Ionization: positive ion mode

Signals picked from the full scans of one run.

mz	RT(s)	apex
265.930	43	6.6e1
542.870	43	6.3e1
428.895	43	6.2e1
110.267	43	5.2e1
105.004	43	4.7e1
415.871	43	4.1e1
110.313	43	3.2e1
114.989	44	1.6e2
123.042	44	5.6e1
222.907	44	5.6e1
151.951	44	4.1e1
153.950	44	3.4e1
558.852	44	3.3e1
100.025	44	6.6e1
133.001	44	5.5e1
1261.379	47	8.4e1
1226.354	47	1.7e2
1228.340	47	1.6e2
1137.421	47	1.3e2
418.951	48	1.4e2
1122.419	48	8.5e1
348.777	50	9.0e1
184.073	50	1.6e2
310.828	50	1.4e2
411.780	50	9.9e1
644.673	50	7.2e1
104.358	51	9.2e1
104.402	51	3.8e1
105.111	51	9.5e1
120.066	51	5.5e1
219.025	52	8.2e1
102.054	52	7.7e1
159.078	52	8.9e1
214.060	52	7.0e1
176.107	52	5.3e1
455.116	53	6.9e1
605.007	53	5.3e1
191.100	54	7.3e1
247.056	55	3.2e1
837.127	56	1.5e2
